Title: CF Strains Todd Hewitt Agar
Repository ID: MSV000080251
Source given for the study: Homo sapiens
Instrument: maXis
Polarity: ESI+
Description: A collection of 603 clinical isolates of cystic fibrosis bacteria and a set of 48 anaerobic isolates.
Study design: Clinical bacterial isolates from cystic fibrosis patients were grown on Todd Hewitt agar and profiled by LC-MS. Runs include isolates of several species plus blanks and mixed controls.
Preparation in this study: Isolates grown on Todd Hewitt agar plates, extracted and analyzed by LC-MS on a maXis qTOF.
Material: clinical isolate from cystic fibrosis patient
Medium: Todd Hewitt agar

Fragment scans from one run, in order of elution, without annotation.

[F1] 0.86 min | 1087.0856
120.0815; 5 / 130.0683; 6 / 166.0866; 22 / 188.0645; 4 / 227.0816; 5 / 294.1403; 6 / 759.8390; 6 / 850.1885; 6 / 922.0118; 100 / 922.1284; 4 / 923.0128; 51

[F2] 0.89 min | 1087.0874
166.0874; 30 / 188.0679; 5 / 376.2418; 8 / 527.1702; 5 / 859.1382; 7 / 922.0097; 100 / 923.0114; 31 / 924.0304; 4

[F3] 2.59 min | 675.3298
126.0539; 6 / 157.1071; 7 / 185.1491; 5 / 198.0890; 5 / 215.1403; 7 / 228.0992; 5 / 241.1289; 10 / 244.1283; 15 / 245.0772; 7 / 245.1287; 6 / 248.1507; 6 / 332.1443; 6 / 382.1987; 6 / 407.1935; 6 / 483.2508; 5 / 511.2398; 6 / 528.2761; 5 / 529.2740; 6 / 657.3282; 5 / 658.2966; 15 / 659.3023; 5 / 675.3302; 100

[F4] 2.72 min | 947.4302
143.0290; 8 / 187.1074; 7 / 244.1277; 13 / 460.2413; 8 / 472.2232; 7 / 501.2826; 8 / 502.2979; 9 / 515.1930; 8 / 603.2945; 27 / 604.3051; 7 / 612.2483; 12 / 616.3065; 7 / 647.3419; 8 / 695.2906; 12 / 696.3127; 11 / 704.3291; 7 / 713.3042; 26 / 731.3214; 42 / 732.3271; 31 / 733.3229; 12 / 911.4241; 8 / 947.4299; 100

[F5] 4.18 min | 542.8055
169.1290; 17 / 195.0746; 10 / 195.1142; 11 / 197.1289; 13 / 212.1028; 9 / 215.1383; 18 / 229.1554; 14 / 230.1112; 18 / 263.1395; 44 / 264.1432; 11 / 269.1060; 12 / 286.1731; 9 / 296.1955; 15 / 297.1969; 18 / 331.1635; 10 / 360.1915; 100 / 361.1959; 53 / 362.1920; 14 / 367.2661; 9 / 395.2672; 10 / 397.2364; 10 / 496.3138; 12

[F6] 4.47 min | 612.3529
116.0720; 29 / 171.1468; 65 / 174.0712; 24 / 199.1040; 30 / 199.1436; 83 / 200.1497; 25 / 227.1044; 55 / 229.1179; 26 / 229.1514; 20 / 245.1140; 72 / 259.1559; 73 / 287.1505; 100 / 288.1577; 28 / 296.1963; 22 / 298.2133; 52 / 344.1812; 90 / 345.1872; 33 / 395.2641; 20 / 453.2063; 24 / 583.3229; 40 / 584.3149; 27 / 585.3132; 21

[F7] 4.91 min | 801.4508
183.1475; 14 / 231.1600; 15 / 237.0513; 13 / 245.1132; 14 / 245.1381; 15 / 269.0241; 16 / 275.1460; 14 / 276.9923; 14 / 344.1817; 24 / 350.1315; 19 / 360.1918; 100 / 361.1917; 36 / 408.2709; 15 / 409.2393; 20 / 467.7515; 14 / 472.7564; 13 / 473.2687; 19 / 475.2893; 15 / 516.8073; 17 / 518.3050; 17 / 599.0861; 17 / 728.3445; 13

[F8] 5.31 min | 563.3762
103.0520; 12 / 116.0742; 14 / 129.1064; 12 / 168.1392; 14 / 190.1242; 12 / 199.1174; 11 / 207.1378; 13 / 230.1414; 11 / 243.9912; 11 / 254.9644; 12 / 282.1345; 11 / 285.9404; 12 / 295.8984; 11 / 297.1239; 11 / 300.8603; 12 / 344.1872; 15 / 355.1566; 12 / 363.1659; 12 / 391.1636; 13 / 496.0267; 12 / 544.2805; 12 / 563.3753; 100

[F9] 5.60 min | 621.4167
129.1019; 15 / 158.0989; 13 / 164.9861; 13 / 191.0876; 13 / 253.1330; 13 / 263.1422; 22 / 274.0625; 14 / 298.8534; 12 / 350.9060; 13 / 361.0627; 12 / 406.3616; 13 / 422.8186; 12 / 446.0025; 12 / 451.4980; 13 / 452.0050; 16 / 479.9199; 14 / 495.0178; 12 / 500.1216; 12 / 507.9542; 12 / 526.5002; 22 / 565.0244; 11 / 621.4145; 100

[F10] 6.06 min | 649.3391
133.0895; 11 / 244.1340; 10 / 284.1548; 11 / 287.2663; 17 / 288.9467; 12 / 304.9329; 13 / 309.1436; 10 / 367.1621; 12 / 371.1917; 11 / 398.2158; 10 / 412.0395; 15 / 425.0287; 14 / 438.0073; 12 / 441.2083; 13 / 443.7131; 11 / 454.8156; 14 / 465.2831; 14 / 483.9216; 16 / 490.5078; 14 / 546.9783; 10 / 634.4161; 12 / 649.3407; 100

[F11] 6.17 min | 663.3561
151.0064; 7 / 176.1522; 8 / 202.1158; 7 / 259.0849; 6 / 282.1843; 7 / 340.1685; 9 / 340.6628; 7 / 351.9118; 8 / 361.1945; 6 / 365.1085; 8 / 379.2973; 6 / 392.2007; 8 / 424.0617; 10 / 437.1973; 21 / 438.1956; 9 / 447.1110; 7 / 493.2526; 10 / 499.1125; 6 / 500.0900; 6 / 570.2383; 7 / 642.8100; 6 / 663.3555; 100

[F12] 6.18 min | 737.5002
95.0835; 11 / 136.0735; 12 / 142.0889; 9 / 193.0406; 9 / 201.1222; 12 / 224.1454; 10 / 234.1830; 9 / 247.0771; 11 / 273.1054; 11 / 305.1577; 11 / 321.1627; 9 / 321.2304; 9 / 352.3147; 10 / 372.2454; 11 / 376.1880; 10 / 437.1972; 58 / 437.2418; 10 / 442.3027; 9 / 504.1971; 9 / 663.3560; 9 / 735.1577; 9 / 737.5022; 100

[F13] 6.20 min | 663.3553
107.0515; 6 / 120.0768; 6 / 126.0594; 7 / 131.0016; 6 / 140.9987; 7 / 169.0919; 6 / 210.1183; 5 / 220.1832; 5 / 230.9908; 5 / 256.0384; 7 / 270.0328; 7 / 277.0621; 5 / 340.1595; 8 / 359.1463; 5 / 361.1986; 6 / 378.0830; 6 / 386.1930; 5 / 437.1898; 22 / 438.1891; 6 / 562.5934; 5 / 637.6398; 5 / 663.3548; 100

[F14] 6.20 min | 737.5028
86.0989; 11 / 95.0274; 10 / 139.0370; 8 / 155.0295; 9 / 164.9912; 8 / 169.0219; 9 / 254.0954; 11 / 314.2220; 8 / 317.2704; 8 / 324.1625; 9 / 351.9047; 9 / 398.2238; 9 / 402.2964; 10 / 437.1942; 61 / 438.1932; 33 / 474.5567; 10 / 487.0798; 9 / 507.0048; 8 / 573.3382; 9 / 607.1958; 9 / 717.3832; 10 / 737.4974; 100

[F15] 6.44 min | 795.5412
99.9875; 14 / 109.0974; 11 / 115.0293; 14 / 151.0066; 11 / 175.1315; 12 / 215.1329; 11 / 230.1215; 12 / 234.1132; 14 / 249.0600; 12 / 270.1439; 11 / 339.8380; 11 / 354.2056; 13 / 360.0661; 12 / 441.7974; 12 / 489.8169; 12 / 540.6367; 12 / 611.0447; 12 / 640.9951; 12 / 665.3885; 11 / 685.4749; 13 / 758.9177; 15 / 795.5452; 100

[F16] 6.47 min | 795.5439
117.9990; 8 / 131.0017; 9 / 151.0042; 13 / 154.9999; 9 / 175.1311; 7 / 247.0375; 7 / 276.9894; 7 / 336.0121; 8 / 379.2513; 7 / 386.2478; 8 / 442.2698; 8 / 451.0125; 8 / 551.8572; 7 / 560.2386; 7 / 604.1041; 9 / 630.9363; 8 / 703.0448; 7 / 705.0629; 7 / 720.0215; 8 / 732.9882; 8 / 757.3636; 8 / 795.5391; 100

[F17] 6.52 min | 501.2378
121.0635; 9 / 224.2787; 8 / 263.1036; 10 / 270.1963; 10 / 279.0877; 8 / 317.1442; 31 / 318.1447; 14 / 320.9566; 9 / 323.1577; 9 / 335.1526; 100 / 335.2159; 9 / 336.1587; 15 / 336.1981; 9 / 337.1647; 14 / 352.7744; 9 / 352.9013; 9 / 353.0470; 9 / 353.1620; 79 / 354.1638; 17 / 409.1879; 57 / 410.1913; 28 / 411.2038; 9

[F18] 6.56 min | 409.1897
57.9994; 12 / 131.0014; 12 / 132.1007; 15 / 149.0151; 12 / 169.1540; 11 / 170.1794; 12 / 173.1329; 12 / 197.9971; 19 / 205.1972; 15 / 242.0763; 14 / 257.0290; 13 / 313.0459; 12 / 317.1435; 27 / 328.2560; 11 / 335.1533; 100 / 336.1546; 16 / 336.6614; 12 / 338.3925; 13 / 341.0269; 14 / 353.1628; 17 / 354.1769; 13 / 393.1194; 12

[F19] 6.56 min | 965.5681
225.8058; 6 / 227.8867; 5 / 270.7949; 6 / 353.1571; 5 / 369.2072; 6 / 409.0072; 5 / 409.1892; 100 / 410.1961; 46 / 411.1929; 6 / 456.2249; 5 / 595.3318; 13 / 595.9969; 5 / 597.3395; 8 / 617.1319; 6 / 649.0511; 8 / 688.3638; 8 / 703.0803; 9 / 724.3548; 6 / 748.2720; 6 / 773.1579; 6 / 821.2944; 6 / 903.0188; 6

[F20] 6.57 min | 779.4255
107.0455; 13 / 114.0932; 11 / 178.1172; 12 / 319.0686; 11 / 323.2188; 11 / 370.9051; 14 / 371.3264; 11 / 393.9713; 13 / 409.1902; 100 / 410.1909; 26 / 415.1369; 14 / 472.1656; 11 / 474.3062; 11 / 496.3064; 15 / 499.0248; 11 / 499.0781; 11 / 502.0981; 11 / 515.5729; 11 / 666.0511; 11 / 689.2075; 11 / 721.4152; 11 / 777.3812; 12

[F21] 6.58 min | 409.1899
95.0488; 12 / 107.0536; 12 / 124.0322; 13 / 128.0111; 12 / 150.8358; 18 / 164.9812; 16 / 190.0891; 13 / 209.1456; 16 / 217.1087; 16 / 226.1464; 13 / 243.0236; 13 / 274.7740; 13 / 279.8987; 16 / 317.1479; 31 / 318.1388; 17 / 323.1686; 15 / 335.0620; 13 / 335.1551; 100 / 336.1628; 16 / 347.2035; 13 / 353.1646; 24 / 354.1589; 16

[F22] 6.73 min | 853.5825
117.0894; 11 / 175.1341; 12 / 234.2044; 13 / 291.2117; 13 / 333.0160; 11 / 408.9301; 11 / 441.3210; 16 / 463.2740; 12 / 475.2063; 10 / 491.0185; 11 / 582.1825; 11 / 643.3195; 12 / 656.9083; 10 / 666.0396; 11 / 675.0325; 10 / 747.0530; 11 / 801.8290; 13 / 806.2540; 10 / 807.9937; 12 / 809.0015; 20 / 848.6141; 11 / 853.5872; 100

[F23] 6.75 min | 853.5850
101.0998; 9 / 233.1774; 8 / 301.1293; 9 / 302.1374; 8 / 377.1172; 9 / 395.9579; 10 / 459.0309; 7 / 464.5373; 7 / 498.9087; 9 / 517.1577; 7 / 603.1564; 7 / 628.2924; 7 / 647.0513; 8 / 657.0513; 10 / 683.0257; 8 / 698.7164; 8 / 807.9941; 9 / 810.0632; 8 / 839.6306; 9 / 850.6454; 7 / 851.1210; 8 / 853.5885; 100

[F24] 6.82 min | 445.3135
109.1036; 12 / 123.1128; 12 / 129.0680; 12 / 130.0863; 17 / 130.9993; 29 / 133.9762; 13 / 154.9404; 17 / 166.0731; 12 / 166.9735; 12 / 184.1390; 14 / 188.8490; 16 / 190.9474; 13 / 195.0595; 11 / 226.1102; 12 / 234.1284; 12 / 235.0967; 13 / 236.9964; 11 / 267.9591; 16 / 285.0704; 14 / 293.9047; 11 / 317.9824; 12 / 445.3131; 100

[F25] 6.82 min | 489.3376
84.0817; 16 / 135.0044; 12 / 157.1031; 12 / 174.1254; 13 / 179.0786; 14 / 185.0060; 13 / 203.0695; 14 / 218.0409; 18 / 218.8724; 14 / 263.0390; 12 / 263.0873; 12 / 301.9404; 17 / 321.9508; 12 / 330.1672; 13 / 359.0784; 17 / 379.0382; 12 / 391.7287; 15 / 400.1381; 12 / 401.1528; 12 / 424.2504; 15 / 470.2747; 15 / 489.3357; 100

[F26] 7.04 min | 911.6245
117.0903; 27 / 130.9949; 11 / 175.1285; 11 / 222.8906; 9 / 313.1835; 12 / 340.2966; 13 / 355.9853; 10 / 413.1746; 13 / 437.5211; 13 / 445.2852; 12 / 581.5598; 9 / 582.4374; 10 / 731.2888; 11 / 785.0594; 9 / 795.3583; 9 / 817.1062; 13 / 838.1572; 10 / 886.3337; 9 / 896.9650; 10 / 907.6878; 12 / 907.7795; 13 / 911.6263; 100

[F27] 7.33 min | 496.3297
151.0140; 12 / 175.1264; 13 / 187.1239; 12 / 202.1049; 13 / 204.0738; 13 / 219.8590; 12 / 224.1448; 13 / 248.1637; 10 / 249.1575; 12 / 267.1043; 13 / 273.1683; 13 / 304.1520; 15 / 314.9450; 11 / 326.1215; 12 / 370.8896; 11 / 389.2543; 10 / 394.9384; 11 / 438.3115; 11 / 448.2411; 11 / 493.3345; 13 / 494.3701; 14 / 496.3329; 100

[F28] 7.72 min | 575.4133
120.0158; 12 / 129.0996; 15 / 131.0061; 13 / 177.1101; 16 / 180.1016; 13 / 204.1019; 12 / 209.0591; 14 / 216.1283; 14 / 219.1340; 14 / 282.2413; 10 / 305.2106; 15 / 328.2915; 14 / 359.1952; 10 / 362.0605; 10 / 385.2520; 13 / 390.0426; 12 / 395.4714; 10 / 444.7437; 10 / 459.1799; 11 / 490.2921; 10 / 573.3333; 10 / 575.4081; 100

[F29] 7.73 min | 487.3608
113.0613; 12 / 131.0029; 14 / 135.1199; 9 / 178.0960; 13 / 194.1167; 10 / 205.1029; 10 / 221.1186; 11 / 222.0157; 10 / 227.1007; 10 / 227.1367; 9 / 229.1605; 13 / 247.1311; 12 / 271.0660; 10 / 273.1366; 13 / 274.1085; 11 / 287.0810; 10 / 371.1611; 11 / 375.1912; 17 / 402.0650; 11 / 413.1660; 10 / 485.4796; 9 / 487.3600; 100

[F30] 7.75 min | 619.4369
135.0066; 15 / 175.0420; 12 / 248.0788; 16 / 279.0873; 13 / 292.9443; 11 / 305.1543; 11 / 305.2481; 11 / 324.7746; 12 / 343.2250; 10 / 345.1871; 11 / 384.2029; 10 / 434.9711; 16 / 452.9476; 11 / 463.1498; 11 / 479.0446; 10 / 490.9964; 12 / 496.1105; 12 / 503.3495; 12 / 557.9818; 12 / 560.3167; 11 / 581.2234; 11 / 619.4365; 100

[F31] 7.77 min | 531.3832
107.0822; 12 / 129.8323; 8 / 162.0170; 7 / 179.1183; 9 / 210.0502; 10 / 217.1239; 8 / 220.1298; 9 / 223.9718; 9 / 227.1185; 10 / 238.1390; 9 / 258.9633; 12 / 263.1323; 9 / 314.0243; 7 / 362.2985; 9 / 365.1913; 8 / 389.0183; 9 / 403.2694; 8 / 433.2355; 8 / 453.5527; 8 / 528.3105; 8 / 529.3528; 7 / 531.3859; 100

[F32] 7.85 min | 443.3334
98.0294; 7 / 153.0509; 7 / 163.1149; 6 / 164.9225; 6 / 172.9158; 6 / 175.0344; 8 / 182.1216; 8 / 208.1406; 7 / 227.0920; 7 / 227.1429; 7 / 279.1561; 14 / 283.2599; 7 / 289.1769; 8 / 302.9157; 8 / 337.2013; 6 / 340.3177; 6 / 367.3492; 6 / 391.2926; 7 / 416.3163; 8 / 440.4159; 8 / 441.3174; 6 / 443.3333; 100

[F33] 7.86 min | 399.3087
81.0706; 12 / 87.0460; 8 / 118.0445; 9 / 144.0676; 9 / 155.0569; 7 / 157.0859; 9 / 170.9868; 4 / 176.9807; 10 / 182.0653; 4 / 206.1236; 7 / 233.1472; 8 / 249.1042; 8 / 250.9965; 8 / 251.1599; 7 / 309.2768; 8 / 322.1010; 7 / 322.3080; 11 / 364.1785; 6 / 364.2961; 7 / 397.6730; 5 / 399.3072; 100

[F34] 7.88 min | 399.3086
132.1054; 12 / 133.1012; 10 / 157.0785; 7 / 162.0554; 7 / 192.9610; 7 / 228.0577; 12 / 228.1388; 7 / 271.0402; 9 / 285.1178; 8 / 286.1168; 8 / 291.1647; 10 / 302.1378; 15 / 309.1994; 8 / 312.1151; 10 / 340.1647; 11 / 354.3483; 8 / 359.2108; 10 / 380.3326; 11 / 380.7203; 7 / 381.1665; 10 / 397.2402; 7 / 399.3102; 100

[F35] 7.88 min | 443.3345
81.0670; 7 / 109.0602; 7 / 121.0680; 6 / 137.1007; 6 / 150.1237; 6 / 164.9200; 6 / 175.0108; 7 / 181.1170; 7 / 209.1399; 6 / 215.1740; 7 / 226.1554; 7 / 230.0705; 6 / 237.1130; 7 / 256.9333; 6 / 284.1888; 6 / 295.0923; 6 / 323.1401; 6 / 341.3206; 7 / 363.0452; 7 / 375.0360; 9 / 423.8335; 6 / 443.3343; 100

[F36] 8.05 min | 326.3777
114.9250; 9 / 116.9864; 12 / 132.1031; 9 / 153.0116; 8 / 166.9378; 12 / 184.2067; 10 / 186.2231; 26 / 187.2248; 12 / 192.8395; 9 / 200.1428; 11 / 212.1173; 11 / 253.1554; 15 / 268.0506; 10 / 268.9790; 6 / 296.2990; 9 / 309.3013; 9 / 326.3814; 100

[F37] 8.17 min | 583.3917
117.0910; 41 / 157.1025; 47 / 161.1180; 40 / 175.1318; 34 / 206.1438; 44 / 208.2126; 34 / 215.1509; 37 / 227.9589; 32 / 283.1712; 36 / 345.1733; 31 / 409.7034; 40 / 445.2741; 33 / 448.2889; 33 / 461.3219; 38 / 486.7650; 40 / 504.3282; 31 / 525.7246; 35 / 540.9783; 35 / 560.9786; 37 / 561.3585; 40 / 563.3757; 31 / 583.3862; 100

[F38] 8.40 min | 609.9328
176.1353; 34 / 215.1388; 28 / 233.1731; 50 / 235.1821; 28 / 266.1433; 29 / 278.2480; 31 / 279.8220; 33 / 291.2201; 30 / 329.2612; 31 / 353.2629; 100 / 354.2640; 51 / 367.2651; 29 / 389.2496; 39 / 416.9286; 32 / 499.3751; 29 / 500.7264; 41 / 506.3246; 38 / 563.2491; 30 / 577.3245; 36 / 581.2526; 34 / 591.8492; 34 / 608.2642; 35

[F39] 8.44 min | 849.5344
132.9889; 10 / 175.1293; 12 / 189.0790; 12 / 190.8490; 11 / 202.1108; 10 / 216.9245; 11 / 299.2563; 11 / 313.2754; 10 / 350.2629; 11 / 350.9962; 12 / 351.2592; 12 / 353.2687; 11 / 353.2979; 12 / 357.9426; 10 / 519.2593; 100 / 519.8567; 12 / 520.2625; 39 / 520.3421; 10 / 536.3156; 10 / 808.0046; 20 / 808.1368; 12 / 814.4899; 10

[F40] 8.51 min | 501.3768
107.0887; 10 / 151.0822; 10 / 155.0026; 9 / 156.9814; 9 / 166.0580; 12 / 192.0592; 9 / 195.0766; 10 / 207.1039; 9 / 223.0660; 14 / 226.1436; 11 / 239.0517; 9 / 266.9324; 12 / 313.0889; 9 / 321.1850; 9 / 328.0761; 9 / 343.1670; 10 / 349.6863; 9 / 371.1618; 10 / 373.2251; 11 / 457.2815; 12 / 498.9185; 10 / 501.3769; 100

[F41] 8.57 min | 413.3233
84.0764; 7 / 119.0834; 7 / 150.9700; 10 / 153.0558; 6 / 188.0060; 5 / 202.1070; 9 / 214.1836; 7 / 239.2359; 8 / 275.9021; 14 / 284.8290; 11 / 300.2746; 4 / 352.2220; 9 / 369.1230; 7 / 370.2352; 10 / 372.4225; 8 / 413.3230; 100

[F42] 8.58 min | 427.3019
100.9540; 10 / 121.0985; 9 / 125.1305; 7 / 129.1020; 8 / 130.0864; 8 / 151.0824; 11 / 155.0123; 9 / 178.1277; 10 / 186.1055; 10 / 189.0213; 11 / 237.2231; 9 / 266.0753; 12 / 284.0869; 9 / 327.3200; 8 / 329.9147; 9 / 342.2208; 12 / 377.3415; 9 / 388.1451; 8 / 397.2409; 8 / 425.2872; 100 / 425.3411; 13 / 427.3035; 49

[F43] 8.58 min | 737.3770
82.9337; 13 / 129.1042; 14 / 134.8429; 14 / 190.9860; 15 / 242.1875; 16 / 258.1478; 13 / 344.1661; 33 / 407.9463; 15 / 409.2643; 14 / 436.3161; 15 / 443.2195; 13 / 465.2148; 14 / 565.5225; 32 / 566.5107; 22 / 599.4991; 14 / 677.4060; 15 / 679.4148; 100 / 680.4133; 33 / 733.4514; 14 / 734.6794; 14 / 735.4474; 16 / 737.3749; 27

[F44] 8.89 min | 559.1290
117.0916; 15 / 123.1171; 14 / 176.0587; 12 / 177.0885; 19 / 222.8844; 13 / 223.0685; 14 / 223.1160; 17 / 225.0605; 18 / 265.1873; 15 / 297.0792; 13 / 301.0617; 19 / 319.1319; 12 / 323.0538; 14 / 334.1778; 15 / 354.1718; 11 / 357.0632; 18 / 359.0369; 15 / 378.8833; 15 / 390.2192; 12 / 452.2964; 12 / 550.9931; 12 / 559.1274; 100

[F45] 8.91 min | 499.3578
130.1476; 9 / 131.0472; 11 / 154.0880; 8 / 158.9550; 11 / 166.1270; 12 / 181.0473; 10 / 193.1210; 9 / 206.1194; 11 / 221.1873; 9 / 224.0972; 9 / 230.2543; 9 / 236.1154; 9 / 297.9847; 10 / 314.1622; 9 / 330.1635; 10 / 335.2211; 50 / 337.2377; 9 / 358.3370; 9 / 387.2276; 9 / 390.1882; 9 / 442.2902; 10 / 499.3596; 100

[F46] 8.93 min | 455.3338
86.1026; 7 / 129.1020; 8 / 130.9403; 8 / 145.1049; 8 / 153.0681; 8 / 167.0687; 6 / 175.0376; 9 / 180.0644; 8 / 181.1812; 7 / 196.2025; 7 / 199.0894; 9 / 209.1139; 9 / 211.9638; 7 / 240.1777; 7 / 298.0775; 6 / 345.1507; 10 / 351.1782; 6 / 371.1729; 6 / 442.3327; 7 / 451.2026; 6 / 453.2910; 6 / 455.3346; 100

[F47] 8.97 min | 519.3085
149.0972; 16 / 176.1090; 16 / 177.0653; 16 / 195.0653; 17 / 203.1292; 16 / 219.1727; 15 / 239.1959; 18 / 248.1259; 30 / 249.1397; 17 / 264.1236; 15 / 269.1648; 16 / 279.1575; 22 / 283.1875; 16 / 288.1331; 17 / 332.2223; 18 / 343.2071; 15 / 344.1837; 16 / 405.2314; 28 / 499.4034; 16 / 516.3263; 54 / 517.3555; 100 / 519.3074; 47

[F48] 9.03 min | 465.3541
88.0578; 5 / 127.0389; 6 / 133.1018; 6 / 161.0395; 5 / 165.1113; 5 / 178.1116; 6 / 190.1206; 10 / 191.1247; 10 / 194.0836; 6 / 209.1110; 6 / 240.2299; 5 / 260.1230; 5 / 280.2312; 6 / 286.6872; 6 / 306.2075; 8 / 347.2588; 5 / 352.2059; 7 / 353.2291; 11 / 409.2520; 6 / 427.0107; 6 / 463.3599; 6 / 465.3550; 100

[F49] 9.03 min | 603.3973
116.0700; 12 / 157.9590; 12 / 223.1488; 19 / 248.1260; 11 / 253.1931; 14 / 325.2169; 23 / 326.2346; 13 / 345.1616; 12 / 361.2108; 14 / 361.2403; 15 / 362.2195; 13 / 392.2012; 14 / 403.4176; 12 / 409.2684; 25 / 417.1357; 14 / 432.1610; 12 / 466.3602; 12 / 516.3384; 13 / 521.3925; 16 / 543.3748; 32 / 544.3762; 18 / 603.3969; 100

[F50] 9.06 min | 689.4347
115.0741; 17 / 176.0615; 16 / 188.9748; 19 / 234.1772; 15 / 239.2372; 27 / 242.8498; 16 / 267.0944; 16 / 275.8128; 16 / 364.8689; 15 / 378.1835; 16 / 378.2957; 16 / 405.2924; 17 / 435.2770; 18 / 551.4999; 100 / 552.5031; 37 / 577.5182; 20 / 585.1027; 16 / 607.4252; 19 / 627.3959; 15 / 629.4073; 69 / 630.4175; 18 / 689.4335; 54

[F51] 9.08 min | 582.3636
87.0426; 23 / 117.0915; 19 / 167.0916; 22 / 185.8911; 19 / 196.1103; 21 / 223.1498; 21 / 235.7553; 26 / 251.1378; 22 / 269.1480; 25 / 275.1281; 19 / 281.1441; 24 / 289.2000; 20 / 327.2234; 21 / 368.3531; 46 / 382.2998; 27 / 409.2662; 30 / 423.2905; 26 / 515.2874; 29 / 521.3936; 51 / 522.4030; 35 / 580.3466; 21 / 582.3683; 100

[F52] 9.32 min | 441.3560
66.0018; 16 / 82.9428; 10 / 85.0984; 11 / 87.0460; 17 / 97.1143; 11 / 107.0495; 13 / 109.0975; 12 / 120.0878; 11 / 130.0660; 10 / 131.0860; 13 / 157.9691; 11 / 165.0754; 12 / 171.0908; 15 / 187.9052; 12 / 189.0870; 13 / 205.1943; 14 / 241.1122; 12 / 253.1016; 10 / 259.1750; 11 / 282.0881; 10 / 328.1879; 11 / 441.3510; 100

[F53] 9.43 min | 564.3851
240.1250; 26 / 258.1433; 16 / 281.2943; 16 / 282.2826; 26 / 283.1110; 16 / 322.2049; 24 / 370.2604; 39 / 379.2366; 19 / 380.2089; 16 / 392.2409; 26 / 406.4026; 16 / 406.7633; 16 / 423.3020; 17 / 452.2672; 27 / 476.3045; 18 / 479.1375; 22 / 482.3822; 24 / 504.3622; 100 / 505.3696; 46 / 561.3194; 23 / 561.3791; 21 / 564.3869; 50

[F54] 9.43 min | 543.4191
127.0392; 9 / 128.0706; 12 / 137.0590; 15 / 139.0373; 9 / 155.0323; 9 / 159.0856; 10 / 165.0503; 9 / 183.0652; 12 / 184.0612; 9 / 198.0825; 9 / 207.0582; 9 / 230.8403; 11 / 257.2728; 19 / 258.1384; 24 / 284.2695; 9 / 312.2840; 9 / 370.2588; 23 / 482.3901; 12 / 484.3879; 13 / 540.5299; 9 / 541.5278; 13 / 543.4247; 100

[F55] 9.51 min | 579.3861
157.0782; 14 / 175.0894; 11 / 180.0695; 10 / 181.1381; 14 / 206.9832; 14 / 223.1338; 10 / 252.0555; 11 / 262.0565; 12 / 267.1494; 10 / 272.1471; 13 / 274.9615; 11 / 305.0016; 10 / 325.9684; 11 / 339.1822; 10 / 381.2970; 11 / 458.3282; 10 / 467.2709; 10 / 534.3671; 14 / 575.8539; 12 / 576.4933; 13 / 577.3702; 93 / 579.3844; 100

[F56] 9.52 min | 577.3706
91.0641; 24 / 123.1174; 26 / 125.9168; 26 / 142.9460; 26 / 152.0835; 23 / 169.0506; 30 / 183.1076; 27 / 189.1609; 26 / 201.1255; 23 / 304.9883; 30 / 308.1871; 26 / 341.1921; 24 / 355.1326; 23 / 442.2703; 28 / 446.2543; 23 / 447.2592; 29 / 449.3469; 24 / 465.2489; 80 / 467.2590; 40 / 487.5105; 23 / 540.8547; 25 / 577.3688; 100

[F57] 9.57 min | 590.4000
80.9470; 17 / 136.0712; 13 / 177.0890; 15 / 207.1005; 13 / 222.1105; 12 / 281.1302; 13 / 284.9696; 14 / 325.8000; 13 / 327.3484; 14 / 354.2353; 13 / 366.1565; 12 / 387.3500; 12 / 411.1359; 12 / 412.7579; 13 / 415.3265; 14 / 478.2357; 19 / 478.2769; 78 / 530.3826; 15 / 586.0018; 14 / 588.3622; 17 / 588.5440; 12 / 590.3987; 100

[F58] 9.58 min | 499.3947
100.8800; 10 / 117.0356; 10 / 119.0898; 13 / 145.1047; 7 / 162.9115; 14 / 177.1603; 10 / 178.0929; 10 / 184.8869; 18 / 208.9096; 9 / 230.0309; 10 / 243.1192; 15 / 284.8135; 8 / 285.2381; 8 / 299.1523; 7 / 317.7554; 11 / 325.1545; 8 / 361.1418; 7 / 383.0310; 8 / 385.0997; 9 / 396.3929; 12 / 443.8678; 9 / 499.3943; 100

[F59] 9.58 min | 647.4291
223.0984; 28 / 225.1110; 29 / 228.0843; 35 / 234.1533; 29 / 260.1651; 23 / 262.1483; 23 / 302.1441; 24 / 368.2445; 23 / 403.2058; 22 / 456.3008; 24 / 462.8205; 23 / 474.2968; 34 / 487.4086; 23 / 515.3101; 23 / 586.4149; 60 / 587.4092; 35 / 590.3997; 27 / 591.4006; 30 / 644.4105; 30 / 645.4189; 29 / 645.4894; 48 / 647.4354; 100

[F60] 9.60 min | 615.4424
103.0500; 12 / 107.9646; 13 / 112.0785; 11 / 239.0944; 15 / 242.8530; 13 / 244.1030; 11 / 284.1449; 12 / 287.8193; 11 / 300.2090; 13 / 312.2926; 15 / 313.3171; 11 / 323.2041; 11 / 331.1795; 20 / 359.2142; 12 / 360.9117; 12 / 384.4099; 11 / 502.2713; 11 / 550.9796; 12 / 563.3436; 13 / 611.8683; 13 / 613.3749; 14 / 615.4431; 100

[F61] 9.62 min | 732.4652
117.0946; 8 / 184.0735; 6 / 198.8455; 6 / 249.1104; 7 / 287.1353; 6 / 288.1604; 8 / 306.1676; 14 / 307.1748; 9 / 324.1803; 11 / 332.1862; 6 / 366.1950; 9 / 384.1996; 8 / 422.7249; 6 / 560.3149; 6 / 591.5362; 8 / 592.5345; 11 / 613.4235; 8 / 672.4447; 19 / 673.4384; 8 / 728.4853; 8 / 730.4448; 15 / 732.4661; 100

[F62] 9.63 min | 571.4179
105.0311; 7 / 139.0371; 7 / 144.0652; 7 / 166.1783; 8 / 183.0914; 7 / 184.8899; 7 / 193.1266; 8 / 205.8126; 8 / 208.0660; 8 / 284.2657; 8 / 284.2946; 10 / 284.8271; 8 / 285.8129; 7 / 287.1569; 8 / 303.1959; 8 / 313.3313; 7 / 319.2673; 9 / 360.3268; 7 / 367.1663; 7 / 414.2866; 8 / 540.8544; 8 / 571.4186; 100

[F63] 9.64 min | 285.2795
124.1230; 12 / 132.0459; 11 / 133.0518; 10 / 134.0615; 8 / 140.0469; 9 / 146.0583; 20 / 146.0885; 10 / 147.0439; 11 / 158.8599; 11 / 163.1225; 11 / 170.0886; 12 / 174.0574; 14 / 175.0627; 82 / 175.0906; 12 / 176.0775; 9 / 186.0562; 100 / 186.0856; 13 / 188.0711; 21 / 200.0687; 11 / 201.0718; 11 / 202.0887; 17 / 228.1478; 9
